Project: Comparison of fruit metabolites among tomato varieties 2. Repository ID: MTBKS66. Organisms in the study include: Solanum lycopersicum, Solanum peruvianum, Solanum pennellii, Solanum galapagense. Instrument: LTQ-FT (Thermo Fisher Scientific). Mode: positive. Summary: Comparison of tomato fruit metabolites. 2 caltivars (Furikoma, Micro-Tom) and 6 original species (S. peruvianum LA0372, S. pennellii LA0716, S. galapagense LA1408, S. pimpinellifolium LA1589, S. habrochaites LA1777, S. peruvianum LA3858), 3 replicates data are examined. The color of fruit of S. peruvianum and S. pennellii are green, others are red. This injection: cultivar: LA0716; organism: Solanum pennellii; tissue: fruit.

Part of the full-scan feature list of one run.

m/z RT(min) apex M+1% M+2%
1114.563 5.51 1.5e4 41 -
309.005 5.60 4.9e4 - -
1115.068 5.65 1.5e4 - -
380.033 5.68 1.8e4 - -
311.998 5.71 1.1e5 - -
810.378 5.79 4.0e4 - -
1125.692 5.79 1.3e4 - -
236.184 5.85 3.3e4 - -
265.955 5.94 4.9e4 - -
311.996 5.96 1.0e5 - -
553.267 6.05 3.1e4 - -
311.002 6.08 5.0e4 - -
607.269 6.08 1.3e4 - -
525.123 6.19 5.0e4 - -
380.032 6.19 2.9e4 - -
355.124 6.19 2.2e4 - -
650.210 6.19 1.3e4 - -
705.187 6.22 5.0e4 - -
361.134 6.22 3.2e4 - -
523.186 6.22 2.5e4 - -
1147.096 6.22 1.8e4 - -
667.231 6.25 1.2e5 27 -
343.124 6.25 8.8e4 - -
543.133 6.25 6.7e4 - -
885.250 6.25 2.7e4 - -
441.101 6.25 2.0e4 - -
667.217 6.25 1.9e4 - -
360.150 6.30 9.2e4 12 -
219.027 6.30 4.4e4 - -
810.916 6.33 8.2e4 - -
593.192 6.33 5.2e4 - -
202.118 6.33 5.0e4 - -
383.077 6.33 2.0e4 - -
191.103 6.35 1.4e5 - -
307.042 6.35 7.6e4 - -
611.202 6.35 4.8e4 - -
810.398 6.35 1.5e4 - -
1139.652 6.35 1.3e4 - -
537.166 6.37 8.4e4 - -
409.291 6.37 3.9e4 - -
1189.435 6.37 3.6e4 - -
471.295 6.37 3.3e4 - -
649.158 6.37 3.3e4 - -
163.060 6.37 2.8e4 - -
161.092 6.40 1.8e5 - -
457.280 6.40 5.2e4 32 -
251.076 6.40 4.9e4 - -
377.041 6.40 3.6e4 - -
665.261 6.40 2.8e4 - -
376.034 6.40 2.4e4 - -
269.084 6.40 2.4e4 - -
446.187 6.40 1.7e4 - -
387.238 6.40 1.5e4 - -
157.061 6.43 1.3e5 - -
249.206 6.43 4.3e4 - -
379.039 6.43 3.4e4 - -
723.180 6.43 2.9e4 - -
431.140 6.43 2.7e4 - -
168.066 6.43 2.5e4 - -
207.159 6.43 1.2e4 - -
344.126 6.45 2.5e4 - -
522.203 6.45 2.2e4 - -
235.181 6.48 1.1e5 - -
204.087 6.48 7.1e4 - -
285.118 6.48 6.0e4 - -
1108.382 6.48 1.9e4 - -
490.177 6.51 1.7e5 - -
360.150 6.51 1.6e5 11 -
649.218 6.51 1.4e5 - -
505.176 6.51 1.1e5 18 -
487.166 6.51 1.1e5 - -
523.186 6.51 7.5e4 - -
458.187 6.51 6.7e4 - -
847.292 6.51 6.7e4 29 -
1198.412 6.51 6.5e4 82 -
1189.407 6.51 3.6e4 - -
360.146 6.51 2.1e4 - -
1369.469 6.54 1.0e5 63 28
667.229 6.54 6.7e4 41 -
361.134 6.54 4.4e4 - -
1369.972 6.54 4.0e4 161 -
1117.387 6.54 3.5e4 82 -
1027.326 6.54 3.1e4 - -
1369.410 6.54 1.8e4 - -
685.252 6.54 1.7e4 - -
686.230 6.54 1.4e4 - -
138.055 6.57 7.5e4 - -
325.117 6.57 6.0e4 - -
1065.308 6.63 6.9e4 45 -
222.097 6.63 6.1e4 - -
1044.379 6.63 3.9e4 - -
515.081 6.63 3.2e4 - -
335.063 6.66 1.9e5 - -
702.265 6.66 9.1e4 24 -
724.197 6.66 4.9e4 - -
381.035 6.66 1.7e4 - -
593.201 6.66 1.3e4 - -
1019.293 6.68 7.4e4 - -
360.150 6.74 1.3e5 - -
981.975 6.74 2.0e4 66 -
168.066 6.74 1.6e4 - -
610.271 6.74 1.2e4 - -
263.017 6.77 6.0e4 - -
607.160 6.77 1.6e4 - -
810.415 6.80 1.1e5 - -
607.171 6.80 1.1e5 - -
445.193 6.80 9.3e4 - -
810.398 6.80 2.1e4 - -
351.069 6.80 2.0e4 - -
571.234 6.83 1.3e5 - -
263.016 6.83 6.5e4 - -
204.087 6.83 5.1e4 - -
609.270 6.83 4.2e4 35 -
376.034 6.83 3.4e4 - -
294.264 6.83 2.2e4 - -
295.102 6.83 2.2e4 - -
571.225 6.83 1.7e4 - -
249.037 6.86 1.1e5 - -
175.108 6.86 2.8e4 - -
234.097 6.88 1.1e5 - -
218.102 6.88 3.4e4 - -
607.208 6.91 1.8e5 - -
305.087 6.91 1.3e5 - -
323.097 6.91 1.3e5 - -
339.092 6.91 1.1e5 - -
211.081 6.91 8.6e4 - -
218.066 6.91 8.1e4 - -
162.076 6.91 7.3e4 - -
217.118 6.91 6.3e4 - -
285.119 6.91 5.6e4 - -
605.192 6.91 4.6e4 - -
355.123 6.93 7.0e4 - -
361.054 6.93 3.5e4 - -
609.300 6.93 1.1e4 - -
324.129 6.96 1.4e5 - -
159.113 6.96 8.3e4 - -
339.149 6.99 1.7e4 - -
379.038 7.02 4.6e4 - -
236.184 7.02 2.8e4 - -
381.079 7.06 2.5e4 - -
167.136 7.09 1.4e5 14 -
333.264 7.09 2.4e4 - -
167.136 7.14 9.6e4 34 -
810.411 7.16 1.4e5 - -
380.032 7.16 8.8e4 18 -
377.041 7.16 4.7e4 - -
1103.697 7.16 1.5e4 - -
309.997 7.16 1.2e4 - -
263.149 7.19 3.5e4 - -
195.087 7.19 1.6e4 - -
167.136 7.21 1.4e5 23 -
540.944 7.24 1.2e4 - -
235.180 7.27 1.6e5 - -
1101.693 7.29 6.1e4 - -
811.414 7.29 5.3e4 - -
206.102 7.29 4.7e4 - -
115.087 7.29 1.9e4 - -
207.159 7.29 1.2e4 - -
810.913 7.32 1.1e5 - -
249.206 7.32 6.0e4 - -
360.149 7.32 1.9e4 - -
198.185 7.32 1.3e4 - -
235.180 7.35 1.7e5 - -
380.031 7.35 8.6e4 22 11
294.263 7.35 2.1e4 - -
378.027 7.35 1.5e4 - -
266.232 7.35 1.2e4 - -
195.087 7.38 1.8e4 - -
245.077 7.40 2.9e4 - -
906.927 7.40 2.4e4 - -
210.061 7.43 7.2e4 - -
438.980 7.43 3.2e4 - -
286.103 7.43 2.2e4 - -
391.284 7.43 1.5e4 - -
423.017 7.46 1.5e5 12 -
234.061 7.46 8.1e4 - -
409.019 7.46 4.0e4 - -
404.034 7.49 2.8e4 - -
235.180 7.52 1.5e5 - -
402.087 7.52 4.9e4 - -
193.034 7.52 4.1e4 - -
437.972 7.52 1.8e4 - -
1102.696 7.54 4.1e4 - -
500.047 7.54 3.6e4 - -
232.988 7.54 1.8e4 - -
599.056 7.54 1.6e4 - -
596.562 7.57 1.2e4 - -
210.061 7.63 8.1e4 - -
225.060 7.63 1.6e4 - -
786.139 7.66 2.0e4 - -
193.034 7.69 8.5e4 - -
1345.190 7.69 1.3e4 91 -
238.092 7.72 1.9e4 - -
1249.177 7.75 3.5e4 59 -
195.087 7.75 1.4e4 - -
1154.667 7.75 1.3e4 - -
230.990 7.79 1.6e5 - -
385.061 7.79 1.0e5 14 -
769.113 7.79 5.9e4 27 -
1153.164 7.79 5.7e4 40 -
